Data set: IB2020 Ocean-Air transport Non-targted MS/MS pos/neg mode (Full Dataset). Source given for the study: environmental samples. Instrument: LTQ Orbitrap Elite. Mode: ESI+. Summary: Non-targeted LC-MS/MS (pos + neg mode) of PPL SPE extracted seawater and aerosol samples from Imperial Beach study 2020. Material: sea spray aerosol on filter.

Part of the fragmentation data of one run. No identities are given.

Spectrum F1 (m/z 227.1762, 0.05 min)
227.174 100
100.111 65
209.164 45
139.086 2
83.085 1

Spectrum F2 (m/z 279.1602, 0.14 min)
149.132 100
279.156 99
93.094 92
261.146 92
248.774 73
198.105 68
234.147 67
253.925 66
163.158 65
135.079 63
125.834 62
178.208 62
57.070 54

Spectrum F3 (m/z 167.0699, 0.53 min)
167.072 100
121.064 18
139.075 15
149.059 11
125.059 10
107.085 8
111.043 7
79.054 7
149.095 7
121.100 7
139.038 6
111.080 5
123.080 5
93.070 5
149.023 4
95.048 3
125.095 3
109.064 3
107.049 2
93.116 2
126.881 2
55.976 2

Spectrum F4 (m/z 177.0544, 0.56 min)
177.053 100
149.096 11
149.059 10
159.079 10
131.085 5
151.154 5
124.094 4
112.146 4

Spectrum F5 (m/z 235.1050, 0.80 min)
235.106 100
151.038 47
111.053 17
131.974 7
113.963 4
217.121 4
217.085 3
189.089 2
175.074 2
179.105 2
175.111 2
193.122 2
217.158 2
189.126 2
161.059 1
207.099 1
193.085 1
165.090 1
149.094 1
175.148 1
189.164 1

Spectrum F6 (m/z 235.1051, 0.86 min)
235.105 100
151.038 40
111.053 15
164.081 12
217.121 3
207.053 2
178.096 2
131.973 2
217.098 2
207.101 2
175.075 1
217.084 1
217.157 1
189.126 1
113.963 1
151.075 1
179.106 1
193.048 1
193.121 1
147.080 1
175.111 1
152.033 1
165.090 1
132.993 1
189.054 1
163.074 1
189.090 1

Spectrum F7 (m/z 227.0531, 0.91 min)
227.052 100
100.111 49
209.164 31
209.094 2
201.023 2
123.080 2
117.138 1
195.099 1
181.049 1

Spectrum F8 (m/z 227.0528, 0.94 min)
227.052 100
100.111 28
209.164 19
209.092 1
123.080 1
201.022 1
117.138 1
167.069 1
181.048 1

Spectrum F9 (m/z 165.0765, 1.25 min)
165.078 100
137.059 2
137.095 2
123.080 2
119.085 2
147.079 2
137.046 1
141.978 1
147.044 1
147.091 1
109.064 1
137.022 1
123.043 1
105.069 1
119.048 1
120.081 1

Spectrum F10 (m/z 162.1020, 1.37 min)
162.102 100
150.046 2
156.056 1
134.096 1
134.059 1
138.985 1
114.046 1
118.041 1
142.041 1

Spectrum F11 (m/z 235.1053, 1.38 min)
235.105 100
151.038 36
111.053 12
217.096 3
217.014 2
217.122 1
161.059 1
189.127 1
136.075 1
107.048 1
217.158 1
177.091 1
193.048 1
81.044 1
175.086 1
189.089 1
199.148 1
179.106 1
175.110 1
149.997 1
175.074 1
207.052 1
189.102 1
99.044 1

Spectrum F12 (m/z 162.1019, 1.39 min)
162.101 100
150.045 2
156.057 2
138.985 1
134.060 1
90.045 1
142.040 1
134.095 1
144.079 1

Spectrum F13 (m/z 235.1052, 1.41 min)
235.106 100
151.038 34
111.053 12
217.097 3
189.090 2
217.158 2
217.014 1
217.122 1
175.074 1
189.127 1
175.111 1
193.121 1
136.074 1
107.049 1
165.090 1
152.026 1

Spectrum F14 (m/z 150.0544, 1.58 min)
132.044 100
150.054 58
119.085 16
91.054 11
116.965 3
105.962 3
139.981 3

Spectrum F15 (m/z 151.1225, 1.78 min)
151.122 100
123.080 2
133.064 2
105.069 1
109.064 1
95.085 1
123.044 1
120.088 1

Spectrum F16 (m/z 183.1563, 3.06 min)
165.146 100
183.158 7
165.091 3
123.080 2

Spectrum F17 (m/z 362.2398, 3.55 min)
362.240 100

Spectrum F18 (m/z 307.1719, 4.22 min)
185.136 100
307.172 74
186.139 8

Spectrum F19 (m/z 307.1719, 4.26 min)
185.136 100
307.172 78
186.139 7

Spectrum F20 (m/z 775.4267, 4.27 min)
775.426 100

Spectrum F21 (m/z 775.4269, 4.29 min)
775.426 100

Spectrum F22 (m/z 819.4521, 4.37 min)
819.452 100

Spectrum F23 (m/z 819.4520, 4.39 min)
819.452 100
819.644 4
819.582 4

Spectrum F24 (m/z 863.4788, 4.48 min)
863.477 100
243.174 1

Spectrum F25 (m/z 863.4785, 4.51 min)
863.478 100
863.687 4
863.620 4

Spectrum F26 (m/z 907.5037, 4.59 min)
907.503 100

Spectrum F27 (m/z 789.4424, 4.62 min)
789.442 100

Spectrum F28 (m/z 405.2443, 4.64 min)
405.244 100
405.206 4
404.232 2

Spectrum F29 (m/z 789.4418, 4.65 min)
789.441 100
789.565 4
789.623 3

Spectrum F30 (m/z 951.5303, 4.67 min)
951.529 100
951.691 5
951.770 4

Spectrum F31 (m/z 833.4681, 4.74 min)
833.467 100
833.665 3
833.601 3

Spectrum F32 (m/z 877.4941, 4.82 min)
877.493 100
877.705 3

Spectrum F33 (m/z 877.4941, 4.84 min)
877.493 100
877.705 4
877.640 4

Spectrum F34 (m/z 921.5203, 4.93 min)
921.519 100
921.674 5
921.748 4

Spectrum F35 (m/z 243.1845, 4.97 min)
243.184 100
216.101 1

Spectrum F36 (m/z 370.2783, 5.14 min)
352.155 100
352.120 85
352.193 71
324.127 66
338.103 62
153.054 53
310.112 52
294.124 50
325.141 49
137.060 48
278.269 44
310.077 38
171.103 37
184.076 35
292.099 35
244.096 34
250.193 34
123.044 33
216.104 32
163.122 32
345.059 32
161.096 32
188.070 31
253.109 31
213.077 31
204.101 31
338.143 31
167.069 27
128.930 26
57.020 26

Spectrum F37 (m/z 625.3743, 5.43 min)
625.374 100
624.365 2

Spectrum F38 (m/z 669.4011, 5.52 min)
669.400 100
668.388 10

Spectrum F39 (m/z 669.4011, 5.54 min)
669.400 100
127.124 1

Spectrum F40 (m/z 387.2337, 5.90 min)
387.234 100
